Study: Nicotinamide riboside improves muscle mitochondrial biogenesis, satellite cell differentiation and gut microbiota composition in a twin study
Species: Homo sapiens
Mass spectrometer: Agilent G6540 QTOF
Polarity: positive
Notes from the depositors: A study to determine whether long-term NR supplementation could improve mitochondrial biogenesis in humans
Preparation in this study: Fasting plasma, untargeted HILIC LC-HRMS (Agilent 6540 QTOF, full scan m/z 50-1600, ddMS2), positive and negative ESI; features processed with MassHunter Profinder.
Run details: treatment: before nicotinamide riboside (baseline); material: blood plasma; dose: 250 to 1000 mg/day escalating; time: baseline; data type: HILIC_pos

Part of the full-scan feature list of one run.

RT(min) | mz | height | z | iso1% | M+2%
0.49 | 207.160 | 2.8e4 | - | - | -
0.49 | 200.165 | 2.0e4 | - | - | -
0.49 | 431.316 | 1.3e4 | 1 | 30 | -
0.49 | 224.186 | 6.8e3 | - | - | -
0.49 | 131.107 | 4.5e3 | - | - | -
0.49 | 804.458 | 3.9e3 | 1 | 47 | -
0.49 | 109.101 | 3.6e3 | - | - | -
0.49 | 471.348 | 3.5e3 | - | - | -
0.49 | 644.495 | 2.0e3 | - | - | -
0.50 | 182.058 | 1.6e4 | - | - | -
0.50 | 338.182 | 9.1e3 | - | - | -
0.50 | 165.031 | 9.0e3 | - | - | -
0.50 | 406.207 | 3.8e3 | - | - | -
0.50 | 447.310 | 3.0e3 | - | - | -
0.50 | 73.064 | 2.6e3 | - | - | -
0.51 | 514.286 | 7.8e4 | 1 | 25 | 5
0.51 | 655.317 | 1.3e4 | 1 | 31 | -
0.51 | 762.413 | 5.5e3 | - | - | -
0.51 | 470.260 | 3.9e3 | - | - | -
0.51 | 322.185 | 3.2e3 | - | - | -
0.51 | 512.271 | 2.9e3 | - | - | -
0.52 | 266.160 | 3.4e4 | 1 | 12 | -
0.52 | 249.134 | 2.8e4 | 1 | 13 | -
0.52 | 251.186 | 2.5e3 | - | - | -
0.53 | 301.119 | 4.0e3 | - | - | -
0.53 | 547.223 | 3.2e3 | 1 | 48 | -
0.53 | 452.215 | 2.5e3 | - | - | -
0.53 | 237.135 | 2.5e3 | - | - | -
0.53 | 561.289 | 2.3e3 | - | - | -
0.53 | 153.128 | 2.2e3 | - | - | -
0.53 | 433.328 | 2.2e3 | - | - | -
0.53 | 666.334 | 2.1e3 | 1 | 52 | -
0.53 | 254.161 | 2.0e3 | - | - | -
0.54 | 513.354 | 6.0e3 | - | - | -
0.54 | 244.192 | 4.5e3 | - | - | -
0.54 | 396.223 | 3.6e3 | - | - | -
0.54 | 211.145 | 2.5e3 | - | - | -
0.54 | 796.398 | 2.1e3 | 1 | 42 | -
0.55 | 195.088 | 4.6e4 | - | - | -
0.55 | 363.217 | 1.1e4 | 1 | 21 | -
0.55 | 289.118 | 5.1e3 | - | - | -
0.55 | 193.144 | 2.7e3 | - | - | -
0.55 | 212.144 | 2.3e3 | - | - | -
0.56 | 198.053 | 4.0e4 | - | - | -
0.56 | 181.026 | 2.4e4 | - | - | -
0.56 | 225.064 | 8.9e3 | - | - | -
0.56 | 197.129 | 5.5e3 | - | - | -
0.56 | 370.207 | 5.2e3 | - | - | -
0.56 | 239.081 | 2.3e3 | - | - | -
0.58 | 271.205 | 6.2e3 | - | - | -
0.58 | 442.160 | 5.2e3 | 1 | 28 | -
0.58 | 294.110 | 4.2e3 | - | - | -
0.59 | 114.091 | 2.8e6 | 1 | 6 | -
0.59 | 227.176 | 3.4e5 | - | - | -
0.59 | 79.054 | 6.3e3 | - | - | -
0.59 | 96.080 | 5.9e3 | - | - | -
0.59 | 69.070 | 4.7e3 | - | - | -
0.59 | 776.538 | 2.9e3 | - | - | -
0.59 | 777.539 | 2.4e3 | - | - | -
0.59 | 478.197 | 2.4e3 | 1 | 31 | -
0.60 | 583.255 | 1.8e4 | - | - | -
0.60 | 210.222 | 6.3e3 | - | - | -
0.61 | 333.145 | 1.4e4 | 1 | 23 | -
0.61 | 158.117 | 6.4e3 | - | - | -
0.61 | 349.140 | 3.3e3 | - | - | -
0.61 | 140.107 | 3.2e3 | - | - | -
0.62 | 284.171 | 9.6e3 | - | - | -
0.63 | 460.274 | 1.4e4 | 1 | 24 | -
0.63 | 103.955 | 3.0e3 | - | - | -
0.64 | 584.263 | 2.9e4 | - | - | -
0.64 | 585.269 | 2.8e4 | - | - | -
0.64 | 665.245 | 2.0e4 | 1 | 39 | 9
0.64 | 166.159 | 1.3e4 | - | - | -
0.64 | 144.174 | 8.2e3 | - | - | -
0.64 | 144.102 | 7.4e3 | - | - | -
0.64 | 184.206 | 4.2e3 | - | - | -
0.64 | 146.980 | 3.8e3 | - | - | -
0.64 | 587.276 | 2.0e3 | - | - | -
0.65 | 100.075 | 4.3e4 | - | - | -
0.65 | 874.667 | 7.8e3 | 1 | 55 | -
0.65 | 876.683 | 6.6e3 | 1 | 43 | -
0.65 | 872.653 | 5.5e3 | 1 | 51 | -
0.65 | 878.698 | 3.9e3 | 1 | 54 | -
0.65 | 538.483 | 3.0e3 | - | - | -
0.66 | 818.608 | 2.3e5 | 1 | 47 | -
0.66 | 790.577 | 1.7e5 | 1 | 47 | -
0.66 | 816.592 | 5.0e4 | 1 | 52 | -
0.66 | 854.571 | 3.7e4 | 1 | 59 | -
0.66 | 856.584 | 2.0e4 | 1 | 52 | -
0.66 | 846.637 | 1.3e4 | - | - | -
0.66 | 824.646 | 1.3e4 | - | - | -
0.66 | 862.633 | 1.3e4 | 1 | 49 | 27
0.66 | 850.666 | 1.1e4 | 1 | 53 | 25
0.66 | 228.232 | 1.0e4 | 1 | 19 | -
0.66 | 894.601 | 9.5e3 | - | - | -
0.66 | 860.617 | 9.3e3 | 1 | 49 | -
0.66 | 844.622 | 6.4e3 | 1 | 51 | -
0.66 | 878.571 | 5.9e3 | 1 | 66 | -
0.66 | 880.582 | 3.6e3 | - | - | -
0.66 | 842.606 | 3.3e3 | - | - | -
0.67 | 834.605 | 7.9e5 | 1 | 50 | 28
0.67 | 794.608 | 5.1e5 | 1 | 49 | -
0.67 | 766.578 | 3.8e5 | 1 | 49 | -
0.67 | 792.593 | 3.7e5 | 1 | 46 | -
0.67 | 832.589 | 2.8e5 | 1 | 49 | -
0.67 | 830.573 | 8.3e4 | 1 | 53 | -
0.67 | 130.159 | 6.5e4 | - | - | -
0.67 | 765.565 | 2.5e4 | - | - | -
0.67 | 858.598 | 9.1e3 | 1 | 48 | -
0.67 | 828.555 | 6.3e3 | - | - | -
0.67 | 170.154 | 4.3e3 | - | - | -
0.67 | 853.558 | 2.0e3 | - | - | -
0.68 | 806.575 | 3.1e6 | 1 | 50 | -
0.68 | 808.588 | 1.4e6 | 1 | 40 | -
0.68 | 810.604 | 9.2e5 | 1 | 45 | 27
0.68 | 768.593 | 3.0e5 | 1 | 41 | 28
0.68 | 1588.145 | 1.1e5 | 1 | 96 | 103
0.68 | 804.559 | 6.7e4 | 1 | 54 | -
0.68 | 1576.172 | 2.4e4 | 1 | 65 | 72
0.68 | 1550.159 | 1.7e4 | 1 | 77 | 74
0.68 | 181.072 | 1.3e4 | - | - | -
0.69 | 782.574 | 2.2e6 | 1 | 47 | -
0.69 | 784.589 | 1.6e6 | 1 | 29 | -
0.69 | 786.605 | 1.5e6 | 1 | 43 | 15
0.69 | 781.563 | 2.8e5 | - | - | -
0.69 | 1564.142 | 1.1e5 | 1 | 93 | -
0.69 | 742.579 | 8.3e4 | 1 | 44 | -
0.69 | 778.544 | 2.4e4 | 1 | 46 | -
0.69 | 1562.127 | 2.2e4 | - | - | -
0.69 | 426.360 | 2.0e4 | 1 | 28 | -
0.69 | 1526.149 | 9.1e3 | 1 | 87 | -
0.69 | 428.376 | 5.9e3 | - | - | -
0.69 | 1524.142 | 5.8e3 | 1 | 80 | -
0.69 | 1575.191 | 5.0e3 | - | - | -
0.69 | 740.561 | 3.9e3 | - | - | -
0.70 | 758.573 | 6.8e6 | 1 | 46 | -
0.70 | 1516.140 | 3.7e5 | 1 | 91 | 86
0.70 | 756.557 | 3.4e5 | 1 | 42 | -
0.70 | 1542.154 | 1.8e5 | 1 | 72 | 92
0.70 | 1540.140 | 1.4e5 | 1 | 86 | -
0.70 | 1514.121 | 3.8e4 | 1 | 90 | -
0.70 | 1538.123 | 3.6e4 | 1 | 87 | -
0.70 | 184.074 | 2.7e4 | 1 | 5 | -
0.70 | 754.542 | 2.4e4 | - | - | -
0.70 | 718.574 | 6.8e3 | - | - | -
0.70 | 1512.107 | 5.9e3 | 1 | 89 | -
0.70 | 125.000 | 5.0e3 | - | - | -
0.70 | 1523.162 | 3.9e3 | - | - | -
0.70 | 716.558 | 3.8e3 | 1 | 43 | -
0.70 | 1501.142 | 3.4e3 | - | - | -
0.70 | 759.437 | 2.2e3 | - | - | -
0.70 | 690.544 | 2.0e3 | - | - | -
0.71 | 732.556 | 2.5e5 | 1 | 40 | 22
0.71 | 730.540 | 1.4e5 | 1 | 41 | -
0.71 | 706.539 | 5.0e4 | 1 | 37 | 10
0.71 | 195.123 | 2.9e4 | - | - | -
0.71 | 1490.118 | 2.8e4 | 1 | 78 | 58
0.71 | 704.523 | 2.2e4 | 1 | 43 | -
0.71 | 400.343 | 1.8e4 | 1 | 26 | -
0.71 | 1488.103 | 1.5e4 | 1 | 74 | -
0.71 | 398.327 | 8.2e3 | - | - | -
0.71 | 1464.102 | 6.6e3 | 1 | 76 | -
0.71 | 212.149 | 4.4e3 | - | - | -
0.71 | 721.558 | 3.6e3 | - | - | -
0.71 | 123.055 | 3.2e3 | - | - | -
0.71 | 1486.093 | 2.6e3 | 1 | 74 | -
0.71 | 396.310 | 2.2e3 | - | - | -
0.72 | 370.295 | 6.2e4 | 1 | 24 | -
0.72 | 678.507 | 3.4e4 | 1 | 38 | 9
0.72 | 185.129 | 3.1e4 | 1 | 13 | -
0.72 | 372.310 | 2.3e4 | 1 | 24 | -
0.72 | 358.295 | 1.7e4 | 1 | 24 | -
0.72 | 776.563 | 8.5e3 | 1 | 49 | -
0.72 | 1508.105 | 6.0e3 | 1 | 71 | 64
0.72 | 702.509 | 6.0e3 | - | - | -
0.72 | 316.212 | 4.3e3 | - | - | -
0.72 | 1534.127 | 3.9e3 | 1 | 92 | -
0.72 | 394.296 | 3.5e3 | - | - | -
0.72 | 676.491 | 3.2e3 | - | - | -
0.72 | 126.091 | 2.1e3 | - | - | -
0.73 | 585.270 | 3.7e4 | 1 | 36 | 8
0.73 | 184.170 | 3.0e4 | 1 | 11 | -
0.73 | 748.529 | 2.4e4 | 1 | 44 | -
0.73 | 368.280 | 2.3e4 | 1 | 21 | -
0.73 | 750.543 | 2.3e4 | 1 | 44 | -
0.73 | 114.091 | 1.5e4 | 1 | 9 | -
0.73 | 650.475 | 1.3e4 | 1 | 35 | -
0.73 | 724.527 | 1.3e4 | 1 | 47 | -
0.73 | 1342.833 | 9.6e3 | 1 | 78 | 62
0.73 | 151.096 | 6.7e3 | - | - | -
0.73 | 392.280 | 5.2e3 | 1 | 24 | -
0.73 | 174.149 | 4.9e3 | - | - | -
0.73 | 128.107 | 4.6e3 | - | - | -
0.73 | 168.123 | 3.0e3 | - | - | -
0.73 | 1482.089 | 2.3e3 | 1 | 86 | 84
0.74 | 356.279 | 1.1e4 | 1 | 28 | -
0.74 | 622.444 | 1.0e4 | 1 | 32 | -
0.74 | 726.540 | 5.9e3 | 1 | 47 | -
0.74 | 722.510 | 5.8e3 | 1 | 50 | -
0.74 | 793.588 | 5.4e3 | - | - | -
0.74 | 142.159 | 4.1e3 | - | - | -
0.74 | 599.390 | 3.3e3 | - | - | -
0.74 | 414.336 | 3.2e3 | - | - | -
0.74 | 802.596 | 2.4e3 | 1 | 48 | -
0.74 | 172.133 | 2.1e3 | - | - | -
0.75 | 344.280 | 6.7e4 | 1 | 21 | 3
0.75 | 765.529 | 7.0e3 | - | - | -
0.75 | 366.264 | 5.5e3 | 1 | 24 | -
0.75 | 136.112 | 4.0e3 | 1 | 13 | -
0.76 | 342.264 | 5.1e4 | 1 | 21 | -
0.76 | 774.570 | 1.3e4 | 1 | 45 | 87
0.76 | 740.524 | 5.2e3 | 1 | 42 | -
0.76 | 330.264 | 4.4e3 | 1 | 22 | -
0.76 | 700.528 | 3.2e3 | 1 | 40 | 37
0.76 | 123.116 | 2.5e3 | - | - | -
0.77 | 138.128 | 5.9e3 | - | - | -
0.78 | 340.259 | 2.3e4 | 1 | 22 | -
0.79 | 339.345 | 2.7e3 | - | - | -
0.79 | 139.050 | 2.4e3 | - | - | -
0.80 | 748.530 | 3.6e3 | - | - | -
0.80 | 424.363 | 2.9e3 | 1 | 33 | -
0.80 | 716.526 | 2.3e3 | 1 | 54 | -
0.82 | 316.249 | 1.3e5 | 1 | 20 | 2
0.82 | 328.249 | 1.9e4 | 1 | 23 | -
0.82 | 764.527 | 3.1e3 | - | - | -
0.82 | 923.012 | 2.0e3 | - | - | -
0.83 | 153.066 | 2.2e5 | 1 | 9 | 1
0.83 | 140.143 | 1.7e4 | 1 | 11 | -
0.83 | 663.453 | 2.6e3 | - | - | -
0.84 | 136.039 | 1.9e4 | 1 | 5 | -
0.84 | 146.081 | 2.8e3 | - | - | -
0.84 | 86.060 | 2.3e3 | - | - | -
0.84 | 682.364 | 2.2e3 | 1 | 40 | -
0.84 | 380.337 | 2.2e3 | - | - | -
0.84 | 338.233 | 2.0e3 | 1 | 35 | -
0.85 | 174.149 | 4.6e4 | 1 | 11 | -
0.85 | 284.171 | 1.8e4 | 1 | 11 | -
0.85 | 267.144 | 1.0e4 | 1 | 14 | -
0.85 | 350.326 | 2.6e3 | - | - | -
0.85 | 490.354 | 2.0e3 | - | - | -
0.86 | 314.233 | 4.9e4 | 1 | 18 | -
0.86 | 190.144 | 3.3e3 | - | - | -
0.86 | 198.128 | 3.0e3 | - | - | -
0.86 | 183.113 | 2.3e3 | - | - | -
0.87 | 158.154 | 2.9e3 | - | - | -
0.87 | 633.255 | 2.1e3 | 1 | 45 | -
0.88 | 184.170 | 1.2e5 | 1 | 12 | 1
0.88 | 124.112 | 3.2e3 | - | - | -
0.88 | 442.353 | 2.4e3 | - | - | -
0.89 | 312.217 | 1.2e4 | 1 | 21 | -
0.89 | 601.266 | 5.7e3 | 1 | 39 | 14
0.89 | 160.097 | 5.4e3 | - | - | -
0.89 | 299.139 | 2.4e3 | - | - | -
0.91 | 338.342 | 1.1e4 | - | - | -
0.91 | 310.311 | 4.3e3 | - | - | -
0.91 | 435.235 | 2.7e3 | 1 | 28 | 14
0.91 | 303.220 | 2.7e3 | - | - | -
0.92 | 811.669 | 3.5e4 | 1 | 56 | -
0.92 | 156.138 | 8.1e3 | 1 | 13 | -
0.92 | 129.102 | 2.0e3 | - | - | -
0.93 | 453.344 | 1.4e4 | 1 | 31 | 6
0.93 | 809.652 | 7.8e3 | 1 | 49 | -
0.93 | 438.379 | 5.0e3 | - | - | -
0.93 | 799.668 | 3.6e3 | 1 | 45 | -
0.93 | 364.341 | 2.0e3 | - | - | -
0.94 | 288.218 | 8.0e4 | 1 | 16 | 2
0.94 | 785.652 | 1.5e4 | 1 | 56 | 15
0.94 | 797.651 | 2.6e3 | 1 | 60 | -
0.94 | 416.337 | 2.4e3 | - | - | -
0.94 | 414.320 | 2.1e3 | - | - | -
0.95 | 310.202 | 2.9e4 | 1 | 17 | -
0.95 | 783.635 | 5.0e3 | - | - | -
0.95 | 276.198 | 3.7e3 | 1 | 16 | -
0.95 | 190.144 | 3.0e3 | - | - | -
0.95 | 125.107 | 2.5e3 | - | - | -
0.95 | 807.632 | 2.1e3 | - | - | -
0.95 | 172.133 | 2.0e3 | 1 | 18 | -
0.96 | 757.622 | 1.1e4 | - | - | -
0.96 | 150.059 | 7.3e3 | 1 | 12 | -
0.96 | 922.010 | 7.2e3 | - | - | -
0.96 | 86.060 | 3.3e3 | - | - | -
0.97 | 121.051 | 7.9e3 | - | - | -
0.97 | 228.196 | 3.2e3 | 1 | 19 | -
0.97 | 755.605 | 2.3e3 | - | - | -
0.97 | 412.305 | 2.2e3 | 1 | 21 | -
0.97 | 116.107 | 2.1e3 | - | - | -
0.98 | 666.333 | 1.2e4 | 1 | 36 | 25
0.98 | 202.181 | 4.1e3 | 1 | 17 | -
0.98 | 342.185 | 2.0e3 | - | - | -
0.99 | 144.982 | 8.7e3 | - | - | -
0.99 | 146.980 | 4.2e3 | - | - | -
0.99 | 482.405 | 4.1e3 | - | - | -
0.99 | 284.295 | 3.4e3 | - | - | -
0.99 | 274.184 | 2.7e3 | - | - | -
0.99 | 570.457 | 2.5e3 | - | - | -
0.99 | 330.227 | 2.4e3 | - | - | -
1.00 | 729.591 | 5.1e4 | 1 | 42 | -
1.00 | 731.604 | 1.9e4 | 1 | 42 | 11
1.00 | 388.305 | 6.4e3 | 1 | 22 | -
1.01 | 727.575 | 8.2e3 | 1 | 49 | -
1.01 | 386.290 | 8.1e3 | 1 | 22 | -
1.01 | 717.589 | 5.1e3 | 1 | 45 | -
1.01 | 715.574 | 3.2e3 | 1 | 48 | -
1.02 | 343.295 | 5.6e3 | - | - | -
1.02 | 144.138 | 3.8e3 | - | - | -
1.02 | 725.557 | 3.7e3 | 1 | 47 | -
1.03 | 703.576 | 2.6e5 | 1 | 39 | 9
1.03 | 741.530 | 2.6e3 | 1 | 32 | -
1.04 | 1406.139 | 2.6e3 | 1 | 70 | 29
1.05 | 701.560 | 1.5e5 | 1 | 40 | -
1.05 | 286.201 | 4.6e4 | 1 | 16 | -
1.05 | 61.039 | 2.7e4 | - | - | -
1.05 | 121.072 | 3.8e3 | - | - | -
1.05 | 1404.124 | 2.1e3 | 1 | 80 | -
1.07 | 689.559 | 2.4e4 | 1 | 41 | 10
1.07 | 184.073 | 3.3e3 | 1 | 15 | -
1.07 | 687.543 | 2.2e3 | - | - | -
1.08 | 496.421 | 2.1e3 | - | - | -
1.09 | 675.544 | 9.3e4 | 1 | 39 | 10
1.10 | 673.528 | 2.4e4 | 1 | 38 | -
1.11 | 566.427 | 5.3e3 | 1 | 34 | -
1.11 | 661.528 | 3.7e3 | 1 | 40 | -
1.12 | 360.275 | 7.0e3 | 1 | 23 | -
1.12 | 142.122 | 5.3e3 | - | - | -
1.12 | 220.118 | 3.4e3 | - | - | -
1.13 | 647.512 | 1.4e4 | 1 | 38 | 11
1.13 | 358.260 | 2.5e3 | - | - | -
1.14 | 120.065 | 2.2e3 | - | - | -
1.15 | 139.050 | 9.2e3 | 1 | 9 | -
1.15 | 645.497 | 3.7e3 | 1 | 46 | -
1.17 | 260.186 | 2.0e4 | 1 | 15 | -
1.17 | 192.160 | 1.2e4 | - | - | -
1.17 | 508.376 | 6.7e3 | 1 | 32 | 7
1.18 | 151.096 | 2.0e3 | - | - | -
1.19 | 506.360 | 4.7e3 | 1 | 28 | -
1.19 | 146.980 | 4.1e3 | 1 | 8 | -
1.19 | 619.481 | 3.1e3 | 1 | 52 | 9
1.20 | 568.339 | 1.9e4 | 1 | 30 | -
1.20 | 570.354 | 4.6e3 | 1 | 35 | -
1.20 | 494.361 | 2.5e3 | 1 | 44 | -
1.21 | 544.340 | 3.9e4 | 1 | 31 | -
1.21 | 562.326 | 2.5e3 | 1 | 36 | -
1.22 | 546.354 | 1.9e4 | 1 | 29 | -
1.22 | 548.369 | 3.0e3 | - | - | -
1.22 | 103.955 | 3.0e3 | - | - | -
1.23 | 524.372 | 1.7e5 | 1 | 27 | 5
1.23 | 1045.717 | 5.5e3 | 1 | 59 | -
1.23 | 512.416 | 2.1e3 | - | - | -
1.24 | 522.356 | 2.6e5 | 1 | 27 | -
1.24 | 480.345 | 5.9e4 | 1 | 27 | 5
1.25 | 542.323 | 1.1e4 | 1 | 30 | -
1.25 | 1043.702 | 5.3e3 | 1 | 53 | -
1.26 | 592.469 | 3.2e3 | 1 | 38 | -
1.27 | 510.355 | 1.1e4 | 1 | 30 | 6
1.27 | 118.123 | 2.8e3 | - | - | -
1.28 | 520.341 | 4.7e5 | 1 | 27 | -
1.28 | 1039.672 | 1.2e4 | 1 | 59 | -
1.28 | 394.353 | 4.1e3 | - | - | -
1.28 | 558.295 | 2.3e3 | 1 | 42 | -
1.29 | 1015.672 | 3.1e4 | 1 | 53 | 25
1.29 | 552.400 | 5.3e3 | 1 | 31 | -
1.29 | 508.339 | 2.3e3 | 1 | 33 | -
1.30 | 496.340 | 8.7e5 | 1 | 26 | 4
1.30 | 991.673 | 4.2e4 | 1 | 52 | 17
1.30 | 332.243 | 2.8e4 | 1 | 17 | 2
1.30 | 184.073 | 1.6e4 | - | - | -
1.30 | 534.295 | 3.4e3 | 1 | 21 | -
1.30 | 478.329 | 3.0e3 | 1 | 39 | -
1.31 | 550.386 | 1.6e4 | 1 | 28 | -
1.31 | 518.322 | 1.4e4 | 1 | 30 | -
1.31 | 1063.673 | 1.1e4 | 1 | 62 | -
1.31 | 572.369 | 6.0e3 | 1 | 29 | 15
1.31 | 564.438 | 2.5e3 | 1 | 34 | -
1.31 | 1013.655 | 2.1e3 | 1 | 49 | -
1.32 | 568.340 | 1.7e5 | 1 | 29 | 22
1.32 | 538.388 | 4.3e3 | 1 | 32 | -
1.32 | 590.321 | 2.4e3 | 1 | 33 | -
1.33 | 494.324 | 2.0e4 | 1 | 27 | -
1.33 | 1019.703 | 8.8e3 | 1 | 45 | 16
1.33 | 1087.671 | 3.5e3 | 1 | 59 | -
1.33 | 1111.674 | 2.9e3 | 1 | 71 | 65
1.33 | 566.322 | 2.8e3 | - | - | -
1.34 | 544.340 | 2.5e5 | 1 | 28 | -
1.34 | 548.369 | 1.4e4 | 1 | 30 | -
1.34 | 1091.701 | 4.5e3 | 1 | 59 | -
1.34 | 536.371 | 2.7e3 | 1 | 36 | -
1.35 | 546.354 | 7.9e4 | 1 | 29 | -
1.35 | 289.047 | 1.2e4 | 1 | 15 | 47
1.35 | 482.324 | 5.3e3 | - | - | -
1.35 | 158.104 | 4.0e3 | - | - | -
1.35 | 1089.686 | 2.8e3 | 1 | 57 | -
1.36 | 114.066 | 2.1e6 | 1 | 4 | -
1.36 | 227.126 | 1.0e6 | 1 | 10 | 1
1.36 | 524.372 | 8.7e5 | 1 | 27 | 5
1.36 | 1067.703 | 1.4e4 | 1 | 60 | -
1.36 | 86.071 | 1.1e4 | - | - | -
1.36 | 59.060 | 5.0e3 | - | - | -
1.36 | 172.119 | 2.9e3 | - | - | -
1.38 | 1045.719 | 6.2e4 | 1 | 52 | -
1.38 | 1065.687 | 1.0e4 | 1 | 58 | -
